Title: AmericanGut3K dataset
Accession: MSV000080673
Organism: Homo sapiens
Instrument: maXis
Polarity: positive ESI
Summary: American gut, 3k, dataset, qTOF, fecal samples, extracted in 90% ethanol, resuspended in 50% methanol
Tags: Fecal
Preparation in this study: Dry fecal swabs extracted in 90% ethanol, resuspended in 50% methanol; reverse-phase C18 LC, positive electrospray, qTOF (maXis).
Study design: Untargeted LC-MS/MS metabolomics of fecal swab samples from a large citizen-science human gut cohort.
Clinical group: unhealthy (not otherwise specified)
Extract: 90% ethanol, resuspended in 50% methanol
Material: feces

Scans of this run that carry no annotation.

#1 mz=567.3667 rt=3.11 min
LARGE (> 33 %): 89.059, 133.085, 547.333, 564.359, 565.361
MEDIUM (8–33 %): 177.112, 548.337
SMALL (≤ 8 %): 87.043, 90.062, 131.071, 134.088, 221.137, 265.166, 309.192, 503.306, 549.340, 565.285

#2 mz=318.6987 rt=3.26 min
LARGE (> 33 %): 89.059, 102.068, 133.085, 155.098, 177.112
MEDIUM (8–33 %): 80.055, 87.043, 124.081, 134.090, 146.097, 199.128, 221.136
SMALL (≤ 8 %): 107.068, 111.073, 126.089, 131.073, 132.083, 142.107, 159.093, 175.091, 176.866, 177.085, 193.052, 231.154, 271.119, 296.185, 299.101, 301.157

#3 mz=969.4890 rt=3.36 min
LARGE (> 33 %): 229.155, 399.224, 969.491
MEDIUM (8–33 %): 230.158, 286.138, 286.178, 400.227, 458.188, 543.280, 571.270
SMALL (≤ 8 %): 133.084, 155.081, 171.077, 173.056, 183.115, 199.099, 241.121, 243.121, 268.130, 331.172, 353.222, 381.215, 431.199, 512.299, 525.260, 544.284, 572.278, 741.341

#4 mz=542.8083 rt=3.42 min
LARGE (> 33 %): 89.059, 133.085, 523.305, 534.297, 534.798
MEDIUM (8–33 %): 87.043, 155.070, 173.077, 177.112, 199.096, 217.105, 239.149, 243.124, 261.130, 287.148, 305.158, 349.184, 393.208, 437.234, 523.807, 524.306, 531.821, 532.320, 535.298
SMALL (≤ 8 %): 111.043, 327.201, 371.199, 512.287

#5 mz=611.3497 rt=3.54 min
LARGE (> 33 %): 89.059, 133.085, 177.111, 600.336, 600.837, 608.318, 608.820
MEDIUM (8–33 %): 87.042, 239.149, 261.130, 283.174, 305.158, 331.174, 349.184, 393.208, 437.236, 481.265, 601.340, 609.324, 609.828
SMALL (≤ 8 %): 199.096, 217.104, 221.137, 243.121, 287.149, 375.198, 525.287, 601.841

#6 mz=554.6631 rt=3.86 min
LARGE (> 33 %): 89.059, 133.085, 177.112
MEDIUM (8–33 %): 87.043, 221.138, 327.201
SMALL (≤ 8 %): 113.059, 131.068, 134.087, 155.071, 155.099, 175.097, 178.115, 195.123, 239.149, 243.124, 263.148, 265.167, 283.175, 287.150, 331.174, 371.228, 375.203, 415.255, 437.236, 459.281, 503.303, 547.332

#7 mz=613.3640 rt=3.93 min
LARGE (> 33 %): 89.059, 133.085, 177.111
MEDIUM (8–33 %): 87.042, 134.089, 221.137, 283.174, 481.258
SMALL (≤ 8 %): 111.044, 113.060, 131.070, 155.067, 175.095, 178.117, 239.152, 265.165, 327.200, 331.176, 349.184, 371.226, 415.252, 437.233, 459.276, 503.303, 507.280, 547.337, 569.313, 604.367

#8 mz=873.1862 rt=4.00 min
LARGE (> 33 %): 89.058, 133.085, 177.111
MEDIUM (8–33 %): 87.043, 131.072, 221.137, 265.164, 283.176, 309.188, 349.181, 371.229, 393.210, 415.253, 437.237, 459.281, 481.261, 503.303, 525.289, 569.314, 613.341, 701.395
SMALL (≤ 8 %): 134.090, 239.147, 432.284, 438.243, 547.328, 870.179, 871.210

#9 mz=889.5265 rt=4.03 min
LARGE (> 33 %): 89.059, 133.084, 193.050, 437.237
MEDIUM (8–33 %): 81.033, 87.042, 177.114, 187.111, 221.126, 305.158, 327.202, 344.223, 349.183, 393.208, 415.253, 432.287, 459.277, 481.262, 503.325, 525.292, 569.319, 613.337, 657.364, 886.182, 886.490, 887.543, 887.850, 889.522

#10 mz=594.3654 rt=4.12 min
LARGE (> 33 %): 89.058, 133.084, 177.113, 199.126
MEDIUM (8–33 %): 102.067, 146.094, 221.138, 265.165, 307.153, 371.234, 437.247, 525.288, 540.373, 558.384
SMALL (≤ 8 %): 120.069, 155.097, 193.079, 195.092, 219.134, 286.116, 459.277, 489.278, 491.289, 494.279, 576.898, 580.307, 590.342, 591.656

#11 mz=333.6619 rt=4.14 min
LARGE (> 33 %): 324.657, 333.662
MEDIUM (8–33 %): 85.027, 159.001, 244.133, 325.156, 332.136
SMALL (≤ 8 %): 143.001, 161.073, 163.067, 176.088, 177.009, 222.132, 226.116, 227.178, 240.140, 250.113, 253.138, 262.140, 265.135, 273.139, 274.148, 287.078, 295.105, 316.156, 323.781, 327.158, 330.173

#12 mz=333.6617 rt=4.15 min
LARGE (> 33 %): 324.655, 325.159
MEDIUM (8–33 %): 93.066, 97.027, 107.087, 121.916, 159.115, 163.121, 166.076, 188.147, 189.129, 197.035, 213.179, 219.950, 227.128, 229.099, 231.145, 234.031, 239.181, 244.129, 255.124, 265.076, 265.140, 274.144, 305.160, 314.228, 325.656, 332.142

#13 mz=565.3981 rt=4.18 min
LARGE (> 33 %): 565.394
MEDIUM (8–33 %): 89.060, 133.086, 175.118, 441.887
SMALL (≤ 8 %): 87.042, 158.092, 175.090, 222.124, 235.097, 239.185, 241.211, 265.171, 295.201, 307.161, 327.175, 330.197, 331.157, 395.655, 455.770, 491.366, 508.234, 526.224, 529.367, 562.804, 563.040, 563.129, 563.363

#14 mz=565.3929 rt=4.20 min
LARGE (> 33 %): 565.396
MEDIUM (8–33 %): 133.084, 138.082, 265.171, 481.265
SMALL (≤ 8 %): 133.065, 155.100, 162.032, 177.114, 187.095, 189.070, 192.114, 193.031, 219.125, 222.186, 232.135, 240.107, 249.217, 277.143, 286.960, 320.214, 387.159, 388.186, 405.165, 470.257, 494.694, 517.691, 557.040

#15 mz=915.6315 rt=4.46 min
LARGE (> 33 %): 412.284, 466.317
MEDIUM (8–33 %): 337.251, 413.290, 430.294, 448.305, 467.318
SMALL (≤ 8 %): 183.119, 199.149, 209.135, 227.142, 227.178, 319.242, 338.254, 414.285, 431.298, 432.304, 449.311, 450.312, 468.316, 488.291, 915.625

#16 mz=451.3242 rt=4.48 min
LARGE (> 33 %): 414.300
MEDIUM (8–33 %): 339.269, 415.304, 432.311
SMALL (≤ 8 %): 76.038, 119.084, 121.102, 133.100, 145.100, 147.116, 149.133, 158.081, 159.117, 161.131, 163.113, 177.131, 201.163, 213.162, 215.178, 229.158, 238.146, 252.156, 321.258, 340.270, 412.287, 413.285, 416.306, 433.314

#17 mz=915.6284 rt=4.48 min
LARGE (> 33 %): 337.252, 412.289, 430.292, 448.306, 466.314, 488.295
MEDIUM (8–33 %): 133.102, 135.111, 142.083, 161.096, 199.145, 201.164, 207.119, 213.164, 243.168, 277.183, 319.244, 355.275, 413.285, 431.298, 447.271, 449.290, 467.311, 468.318, 489.295, 504.257, 676.475, 912.301

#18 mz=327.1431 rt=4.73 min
LARGE (> 33 %): 327.142
SMALL (≤ 8 %): 82.066, 85.031, 93.070, 111.078, 127.086, 129.069, 129.137, 132.012, 143.073, 144.097, 156.100, 163.118, 166.076, 167.106, 199.143, 202.091, 237.163, 244.220, 245.112, 252.145, 253.075, 268.038, 281.142, 285.254, 307.201, 309.234, 325.165

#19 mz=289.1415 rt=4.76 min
LARGE (> 33 %): 289.141
MEDIUM (8–33 %): 153.087, 160.998, 169.148, 175.076, 189.114, 219.097, 219.115, 229.152, 248.086, 261.159, 271.226
SMALL (≤ 8 %): 123.116, 130.069, 139.111, 151.145, 167.022, 213.147, 246.132, 253.223, 254.086, 256.106, 262.145, 272.205, 287.138

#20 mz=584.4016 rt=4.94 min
LARGE (> 33 %): 131.069, 203.126
MEDIUM (8–33 %): 86.097, 125.033, 177.109, 199.156, 221.099, 225.104, 297.125, 298.125, 299.133, 568.379
SMALL (≤ 8 %): 81.071, 122.102, 124.073, 132.098, 140.850, 218.097, 251.115, 251.177, 268.153, 275.178, 293.139, 394.330, 491.718, 532.240, 558.033, 582.311

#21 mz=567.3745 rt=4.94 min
LARGE (> 33 %): 131.070, 203.127
MEDIUM (8–33 %): 132.073, 564.376
SMALL (≤ 8 %): 94.075, 119.085, 131.094, 137.045, 137.095, 141.031, 155.098, 162.979, 199.130, 202.054, 204.132, 225.187, 237.164, 275.191, 281.193, 299.205, 337.988, 351.153, 375.205, 431.261, 435.222, 450.341, 512.525, 565.363

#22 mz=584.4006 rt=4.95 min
LARGE (> 33 %): 131.069, 203.129, 297.121
MEDIUM (8–33 %): 173.136, 279.118, 298.130, 307.926, 361.172, 472.234, 567.378, 568.381, 581.331
SMALL (≤ 8 %): 95.087, 102.069, 132.098, 169.068, 173.109, 290.112, 311.139, 321.278, 347.236, 370.229, 413.245, 414.303, 439.290, 450.125, 489.238, 542.978

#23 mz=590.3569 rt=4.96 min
LARGE (> 33 %): 590.356
MEDIUM (8–33 %): 98.059, 107.070, 131.055, 146.095, 159.117, 165.053, 165.132, 210.123, 232.125, 249.037, 292.735, 346.691, 375.124, 380.402, 382.324, 417.297, 425.200, 435.212, 438.786, 451.120, 486.289, 524.136, 531.352, 538.215, 554.213, 584.851, 587.254

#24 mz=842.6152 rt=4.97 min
LARGE (> 33 %): 414.301, 450.321
MEDIUM (8–33 %): 339.272, 415.301, 432.311, 451.323
SMALL (≤ 8 %): 107.089, 155.097, 158.072, 159.117, 201.162, 204.176, 211.147, 212.156, 225.163, 238.154, 241.189, 321.261, 387.232, 397.234, 416.311, 433.310, 450.254, 452.333, 472.305, 506.275, 721.400, 824.045

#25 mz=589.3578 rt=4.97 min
LARGE (> 33 %): 589.358
MEDIUM (8–33 %): 140.066, 203.131, 215.148, 225.192, 254.202, 366.126, 452.317, 488.274, 532.363, 586.409, 587.296
SMALL (≤ 8 %): 86.098, 147.120, 219.140, 223.155, 239.206, 261.146, 280.180, 289.171, 341.218, 459.224, 460.306, 473.250, 494.280, 513.288, 552.381, 572.347

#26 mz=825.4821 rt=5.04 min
LARGE (> 33 %): 825.483
MEDIUM (8–33 %): 111.063, 117.092, 119.088, 120.083, 133.081, 173.097, 210.978, 219.135, 220.167, 281.132, 303.192, 401.206, 405.284, 530.348, 531.148, 541.318, 606.826, 634.024, 684.980, 690.749, 724.126, 758.369, 767.481, 805.401, 813.552, 821.526, 822.543

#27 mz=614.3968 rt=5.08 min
LARGE (> 33 %): 383.331, 401.343, 559.365, 577.371
MEDIUM (8–33 %): 131.087, 141.016, 159.117, 227.181, 255.211, 365.317, 384.333, 402.344, 419.352, 541.356, 560.365, 561.368, 578.380, 579.377
SMALL (≤ 8 %): 147.117, 157.100, 161.137, 213.164, 239.177, 251.177, 366.320, 397.310, 542.358, 595.379

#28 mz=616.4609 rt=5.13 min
LARGE (> 33 %): 117.089, 229.918, 243.940, 245.936, 246.922, 254.927, 393.976, 599.436, 616.454
MEDIUM (8–33 %): 133.084, 175.132, 212.912, 227.927, 228.908, 233.171, 248.917, 274.934, 286.939, 288.930, 290.927, 309.950, 331.957, 351.956, 383.347, 401.344, 413.976, 477.987, 540.015

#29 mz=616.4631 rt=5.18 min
LARGE (> 33 %): 212.916, 229.923, 245.938, 247.930, 267.944, 331.953, 540.007, 616.465
MEDIUM (8–33 %): 125.993, 165.938, 183.965, 186.963, 225.933, 227.924, 263.948, 269.940, 270.936, 285.963, 290.931, 309.951, 349.961, 352.946, 353.955, 455.991, 460.745, 477.995, 558.015, 611.365

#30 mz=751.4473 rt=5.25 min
LARGE (> 33 %): 751.441
MEDIUM (8–33 %): 177.111, 343.138, 454.212, 454.296, 455.289, 495.726, 687.963, 693.446, 694.391, 723.317, 728.891, 748.300
SMALL (≤ 8 %): 111.081, 133.090, 147.117, 195.109, 230.112, 323.947, 326.705, 373.161, 396.125, 605.391, 642.359, 658.383, 697.095, 705.744, 748.525

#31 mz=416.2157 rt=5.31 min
LARGE (> 33 %): 119.085
MEDIUM (8–33 %): 120.088, 135.080
SMALL (≤ 8 %): 91.053, 107.084, 129.053, 136.084, 147.063, 281.140

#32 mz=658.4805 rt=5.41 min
LARGE (> 33 %): 117.090, 175.133, 233.170
MEDIUM (8–33 %): 99.079, 101.093, 111.078, 115.077, 118.091, 133.083, 135.100, 165.090, 205.124, 234.180, 291.216, 305.159, 323.337, 335.154, 349.266, 378.143, 407.296, 416.211, 536.305, 546.311, 594.287, 621.314, 655.288, 655.322, 658.486

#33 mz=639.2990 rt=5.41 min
LARGE (> 33 %): 639.305
MEDIUM (8–33 %): 93.070, 106.086, 107.086, 137.130, 151.112, 157.104, 165.087, 199.135, 257.070, 257.197, 301.249, 326.252, 351.130, 382.739, 399.217, 459.240, 460.794, 519.257, 523.134, 559.336, 571.348, 573.148, 578.259, 579.275, 580.282, 636.415, 637.776

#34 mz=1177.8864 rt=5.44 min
LARGE (> 33 %): 357.279
MEDIUM (8–33 %): 358.283, 375.290, 785.591, 786.598
SMALL (≤ 8 %): 275.199, 339.271, 340.275, 359.287, 393.300, 787.602

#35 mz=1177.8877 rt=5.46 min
LARGE (> 33 %): 357.279, 785.596
MEDIUM (8–33 %): 358.284, 375.290, 786.600
SMALL (≤ 8 %): 247.169, 257.224, 275.208, 321.260, 339.269, 359.282, 376.296, 377.298, 767.587, 785.657, 787.612

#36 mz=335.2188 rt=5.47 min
LARGE (> 33 %): 335.221
MEDIUM (8–33 %): 79.052, 83.045, 149.128, 151.138, 168.870, 179.178, 191.113, 227.203, 333.213
SMALL (≤ 8 %): 157.127, 173.130, 242.078, 254.205, 256.113

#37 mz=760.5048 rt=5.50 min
LARGE (> 33 %): 760.502
MEDIUM (8–33 %): 81.032, 102.065, 161.138, 209.189, 253.230, 359.173, 365.180, 368.373, 371.162, 377.246, 410.216, 434.131, 583.083, 607.329, 633.194, 708.465, 713.334, 715.289, 739.447, 740.330, 743.453, 757.392
SMALL (≤ 8 %): 157.081, 269.215, 272.257, 667.385, 723.490

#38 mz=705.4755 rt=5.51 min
LARGE (> 33 %): 357.279
MEDIUM (8–33 %): 339.268, 358.284
SMALL (≤ 8 %): 133.085, 163.148, 175.146, 195.135, 207.140, 215.178, 221.158, 229.192, 243.170, 247.167, 261.192, 357.180, 358.246, 359.285, 375.283

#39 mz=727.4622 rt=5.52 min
LARGE (> 33 %): 415.282
MEDIUM (8–33 %): 416.285, 433.290, 434.296
SMALL (≤ 8 %): 89.056, 147.114, 172.116, 209.110, 225.163, 229.028, 243.134, 261.181, 270.223, 335.212, 357.277, 358.289, 411.332, 416.236, 417.287, 418.307, 427.253, 456.297, 467.253, 564.094, 604.336, 665.231, 665.336, 725.352

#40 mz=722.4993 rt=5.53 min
LARGE (> 33 %): 357.278
MEDIUM (8–33 %): 358.282, 410.329, 415.284
SMALL (≤ 8 %): 99.078, 135.121, 136.123, 137.095, 161.128, 189.167, 195.140, 196.091, 221.154, 263.202, 275.198, 323.192, 339.276, 355.310, 359.285, 371.153, 375.289, 376.295, 411.332, 413.275, 486.797, 583.315, 616.691, 645.357

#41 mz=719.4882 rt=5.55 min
LARGE (> 33 %): 357.281, 358.284
MEDIUM (8–33 %): 145.098, 185.133, 212.129, 262.957, 283.204, 285.185, 360.265, 405.165, 410.344, 500.312, 503.097, 546.822, 569.318
SMALL (≤ 8 %): 121.104, 151.076, 187.151, 191.147, 213.124, 215.155, 371.172, 374.282, 375.284, 413.360, 570.338, 640.851, 665.328

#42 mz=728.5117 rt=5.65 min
LARGE (> 33 %): 131.070
MEDIUM (8–33 %): 87.099, 88.045, 133.081, 144.022, 147.117, 175.054, 203.122, 218.113, 233.174, 291.231, 357.162, 359.215, 371.169, 437.246, 524.833, 546.822, 547.270, 560.861, 595.853, 599.794, 703.318, 707.393, 715.522, 720.069, 725.374, 725.404, 728.521

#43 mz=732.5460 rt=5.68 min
LARGE (> 33 %): 117.090, 131.068, 732.550
MEDIUM (8–33 %): 89.057, 96.041, 132.073, 133.087, 141.097, 157.104, 162.095, 164.038, 175.130, 197.131, 199.126, 204.140, 229.118, 233.176, 244.138, 291.211, 297.187, 357.201, 417.282, 523.999, 621.055, 660.088, 715.517, 716.507, 729.939

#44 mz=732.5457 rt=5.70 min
LARGE (> 33 %): 732.552
MEDIUM (8–33 %): 87.042, 117.088, 130.057, 131.075, 139.072, 145.099, 199.042, 228.126, 261.161, 291.216, 315.189, 320.122, 349.263, 461.283, 465.380, 516.456, 553.890, 597.297, 607.039, 640.870, 644.369, 704.456, 715.516, 722.801, 729.106, 730.100, 730.522

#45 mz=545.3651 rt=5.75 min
LARGE (> 33 %): 545.361
MEDIUM (8–33 %): 85.102, 86.096, 99.079, 161.131, 171.032, 209.191, 277.003, 285.821, 348.097, 432.202, 503.323, 535.765, 543.438, 543.699
SMALL (≤ 8 %): 125.065, 135.080, 140.957, 185.074, 279.192, 306.154, 350.216, 365.269, 402.174, 491.207, 501.128, 507.266, 514.335

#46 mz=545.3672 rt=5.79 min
LARGE (> 33 %): 545.370
MEDIUM (8–33 %): 84.986, 85.101, 105.041, 106.033, 119.085, 155.110, 166.087, 169.023, 185.012, 205.194, 217.086, 251.073, 271.209, 353.227, 355.123, 367.299, 391.321, 423.303, 433.208, 441.109, 447.301, 479.312, 480.307, 522.175, 529.358, 536.158, 543.374

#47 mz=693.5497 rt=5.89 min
LARGE (> 33 %): 552.533, 553.538
MEDIUM (8–33 %): 89.060, 157.102, 353.208, 534.525
SMALL (≤ 8 %): 122.066, 192.182, 229.126, 231.137, 247.082, 308.287, 326.309, 332.182, 349.176, 376.297, 395.263, 408.170, 535.328, 535.535, 601.142, 631.307, 635.272, 650.530, 670.420, 675.736, 685.912, 691.322

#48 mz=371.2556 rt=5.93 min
LARGE (> 33 %): 371.253
SMALL (≤ 8 %): 77.003, 94.073, 95.089, 103.055, 107.059, 109.099, 135.119, 141.093, 147.122, 149.103, 159.122, 175.122, 179.108, 189.162, 190.151, 212.228, 221.155, 229.920, 235.165, 263.203, 266.932, 272.135, 288.237, 335.224, 343.183, 352.315, 354.248

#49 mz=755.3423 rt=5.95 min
LARGE (> 33 %): 753.368, 753.501, 755.348
MEDIUM (8–33 %): 101.024, 121.102, 123.080, 133.087, 253.196, 455.241, 457.278, 515.260, 575.289, 577.285, 634.324, 635.291, 695.330, 712.068, 751.774, 752.386
SMALL (≤ 8 %): 151.110, 312.092, 323.092, 395.219, 633.326, 636.301, 646.389, 696.315, 752.434

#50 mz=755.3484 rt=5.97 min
LARGE (> 33 %): 753.497, 755.344
MEDIUM (8–33 %): 145.099, 253.196, 455.242, 635.298, 695.321, 696.323, 753.364
SMALL (≤ 8 %): 87.043, 111.077, 169.099, 187.149, 196.112, 206.996, 254.199, 327.219, 385.185, 451.298, 464.420, 515.259, 548.967, 564.470, 575.292, 636.307, 697.338, 749.356, 752.397

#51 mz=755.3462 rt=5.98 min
LARGE (> 33 %): 753.498, 755.346
MEDIUM (8–33 %): 253.195, 635.305, 695.326, 696.326
SMALL (≤ 8 %): 80.052, 117.069, 119.080, 133.087, 171.111, 197.131, 224.174, 254.199, 313.215, 395.217, 451.292, 455.244, 575.291, 591.378, 636.309, 672.427, 680.429, 698.333, 752.409, 753.305, 753.355, 753.436
